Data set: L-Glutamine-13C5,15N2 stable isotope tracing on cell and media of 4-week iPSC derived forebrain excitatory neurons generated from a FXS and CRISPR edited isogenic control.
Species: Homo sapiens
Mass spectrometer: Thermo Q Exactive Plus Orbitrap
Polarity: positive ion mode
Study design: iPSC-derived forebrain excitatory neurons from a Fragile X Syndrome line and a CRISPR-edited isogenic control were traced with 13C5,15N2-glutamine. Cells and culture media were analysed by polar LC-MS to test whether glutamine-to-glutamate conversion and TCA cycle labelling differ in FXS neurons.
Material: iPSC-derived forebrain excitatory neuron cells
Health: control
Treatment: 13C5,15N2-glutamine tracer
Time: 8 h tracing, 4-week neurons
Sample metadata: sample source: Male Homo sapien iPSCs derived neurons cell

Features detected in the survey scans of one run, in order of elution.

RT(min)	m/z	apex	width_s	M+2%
8.90	89.060	4.2e4	36	-
8.90	221.074	3.8e4	27	-
8.93	153.066	5.7e4	76	-
8.93	197.129	4.9e4	17	-
8.93	195.113	4.5e4	19	-
8.93	136.950	4.4e4	19	-
8.93	78.956	4.3e4	24	-
8.93	135.092	3.9e4	13	-
8.95	108.056	7.7e4	96	-
8.95	168.946	5.1e4	32	-
8.95	75.058	4.4e4	23	-
8.97	146.165	2.2e5	95	-
8.97	202.108	6.2e4	91	-
8.97	74.099	6.0e4	22	-
8.97	203.956	5.1e4	16	-
8.97	173.092	4.0e4	29	-
8.97	167.090	3.7e4	19	-
9.00	277.151	4.9e5	16	-
9.00	283.130	1.6e5	10	-
9.00	202.922	8.0e4	32	-
9.00	289.144	5.6e4	9	-
9.00	324.217	5.2e4	13	-
9.00	234.918	5.1e4	26	-
9.00	219.073	4.9e4	13	-
9.00	236.165	4.6e4	26	-
9.00	149.096	3.9e4	12	-
9.00	160.902	3.8e4	10	-
9.00	266.080	3.3e4	9	-
9.02	132.056	5.3e4	52	-
9.02	155.107	5.2e4	35	-
9.02	215.158	4.2e4	20	-
9.02	297.242	4.1e4	16	-
9.02	263.146	3.5e4	7	-
9.05	172.072	2.0e5	13	-
9.05	154.990	8.1e4	71	-
9.05	197.009	6.8e4	63	-
9.05	184.108	5.0e4	19	-
9.05	163.060	4.1e4	16	-
9.07	139.018	6.5e5	86	-
9.07	457.203	9.4e4	12	-
9.07	165.051	8.5e4	45	-
9.07	267.045	7.3e4	20	-
9.07	198.088	6.6e4	55	-
9.07	298.053	5.2e4	13	-
9.07	212.043	4.8e4	9	-
9.07	162.929	4.6e4	13	-
9.07	280.049	4.6e4	9	-
9.07	144.077	3.9e4	13	-
9.09	137.082	2.3e5	105	-
9.09	165.068	1.5e5	84	-
9.09	280.169	8.2e4	61	-
9.09	178.098	6.9e4	48	-
9.09	165.102	6.1e4	50	-
9.09	226.937	5.8e4	29	-
9.09	178.086	5.1e4	27	-
9.09	383.218	4.1e4	14	-
9.12	192.033	6.4e5	23	-
9.12	388.181	1.6e5	36	-
9.12	186.944	1.5e5	32	-
9.12	142.098	6.1e4	58	-
9.12	418.111	5.5e4	7	-
9.12	98.080	4.6e4	32	-
9.12	237.164	4.2e4	26	-
9.12	195.974	3.8e4	9	-
9.12	105.070	3.6e4	14	-
9.14	146.027	2.5e5	23	-
9.14	360.150	9.5e4	30	-
9.14	124.112	6.7e4	88	-
9.14	277.010	6.2e4	16	-
9.14	140.021	4.8e4	19	-
9.14	325.113	4.6e4	22	-
9.17	124.087	5.2e5	180	-
9.17	257.978	1.3e5	22	-
9.17	387.087	8.1e4	26	-
9.17	193.109	6.8e4	42	-
9.17	187.108	6.5e4	85	-
9.17	165.077	6.4e4	52	-
9.17	181.108	6.1e4	17	-
9.17	191.093	5.9e4	58	-
9.17	142.061	5.5e4	22	-
9.17	165.114	5.4e4	35	-
9.17	96.056	5.3e4	75	-
9.17	297.971	4.4e4	7	-
9.17	398.232	4.2e4	12	-
9.17	155.093	3.8e4	19	-
9.17	317.144	3.5e4	9	-
9.19	235.996	2.9e5	20	-
9.19	164.093	9.5e4	71	-
9.19	289.976	8.7e4	23	-
9.19	251.970	6.9e4	9	-
9.19	296.055	6.8e4	16	-
9.19	275.976	5.8e4	13	-
9.19	71.069	4.6e4	20	-
9.19	112.059	4.0e4	10	-
9.21	633.271	6.7e4	14	-
9.21	161.096	6.6e4	86	-
9.21	161.082	5.7e4	26	-
9.21	302.196	4.8e4	35	-
9.21	141.077	4.8e4	26	-
9.21	110.097	4.6e4	10	-
9.21	178.108	4.5e4	12	-
9.21	97.065	3.5e4	7	-
9.24	189.114	5.2e4	29	-
9.26	284.995	1.3e5	12	-
9.26	177.114	7.2e4	59	-
9.26	281.164	5.1e4	40	-
9.26	123.075	4.1e4	14	-
9.26	328.296	3.8e4	10	-
9.26	135.092	3.4e4	7	-
9.29	215.114	2.1e5	14	-
9.29	263.013	2.0e5	12	-
9.29	271.027	8.0e4	9	-
9.29	306.977	5.7e4	6	-
9.29	167.090	5.0e4	40	-
9.29	166.123	4.6e4	19	-
9.29	293.009	4.3e4	7	-
9.29	185.129	4.0e4	14	-
9.29	610.184	3.9e4	12	-
9.29	164.107	3.4e4	16	-
9.31	249.045	2.5e5	12	-
9.31	140.038	6.0e4	71	-
9.31	186.149	4.1e4	20	-
9.31	304.027	4.0e4	9	-
9.33	353.192	9.3e4	40	-
9.33	150.066	6.5e4	72	-
9.33	156.072	5.3e4	14	-
9.33	156.084	5.2e4	27	-
9.33	150.091	5.1e4	33	-
9.33	234.185	4.9e4	39	-
9.33	88.096	3.9e4	25	-
9.33	194.033	3.4e4	10	-
9.36	144.077	5.8e4	6	-
9.36	436.342	5.1e4	61	-
9.36	232.118	4.0e4	48	-
9.38	84.081	4.4e5	43	-
9.38	233.087	1.7e5	13	-
9.38	142.026	9.4e4	17	-
9.38	530.274	8.6e4	9	-
9.38	212.128	6.1e4	22	-
9.38	411.197	6.0e4	13	-
9.38	168.102	5.7e4	22	-
9.38	236.164	5.6e4	35	-
9.38	208.118	5.4e4	14	-
9.38	145.934	5.2e4	19	-
9.38	233.150	5.2e4	26	-
9.38	172.112	4.6e4	30	-
9.38	79.968	4.3e4	6	-
9.41	353.129	7.1e5	16	-
9.41	273.144	5.3e5	12	-
9.41	520.254	3.5e5	10	-
9.41	189.123	3.0e5	13	-
9.41	661.287	1.4e5	12	-
9.41	353.155	1.2e5	14	-
9.41	552.256	1.2e5	13	-
9.41	271.114	1.1e5	17	-
9.41	225.123	9.5e4	9	-
9.41	227.079	9.4e4	9	-
9.41	233.075	8.0e4	14	-
9.41	683.269	7.3e4	12	-
9.41	274.101	7.1e4	9	-
9.41	127.123	6.0e4	49	-
9.41	315.078	5.3e4	16	-
9.41	280.139	5.3e4	19	-
9.41	173.092	4.9e4	7	-
9.41	77.291	4.8e4	7	-
9.41	126.128	4.7e4	35	-
9.41	268.097	4.5e4	10	-
9.41	387.142	3.3e4	10	-
9.43	87.092	6.8e5	27	-
9.43	542.236	4.4e5	13	-
9.43	252.119	1.9e5	14	-
9.43	375.111	1.8e5	19	-
9.43	262.049	9.2e4	12	-
9.43	639.293	7.0e4	6	-
9.43	181.108	5.7e4	14	-
9.43	170.093	5.7e4	55	-
9.43	232.140	5.5e4	14	-
9.43	369.094	4.8e4	10	-
9.43	413.139	4.7e4	7	-
9.43	275.103	4.1e4	16	-
9.43	241.180	4.0e4	17	-
9.43	82.786	3.7e4	7	-
9.45	293.096	6.5e4	13	-
9.45	375.098	6.0e4	13	-
9.45	445.165	6.0e4	26	-
9.48	228.171	5.7e4	68	-
9.48	324.217	4.8e4	32	-
9.50	296.153	6.1e4	20	-
9.50	151.035	4.9e4	33	-
9.53	105.104	7.2e4	7	-
9.53	281.164	4.4e4	14	-
9.53	153.091	4.3e4	32	-
9.53	400.244	4.0e4	33	-
9.55	127.087	6.4e5	25	-
9.55	244.067	1.7e5	12	-
9.55	317.132	1.1e5	16	-
9.55	106.053	8.4e4	35	-
9.55	137.107	6.6e4	61	-
9.55	97.085	6.4e4	92	-
9.55	140.959	5.3e4	16	-
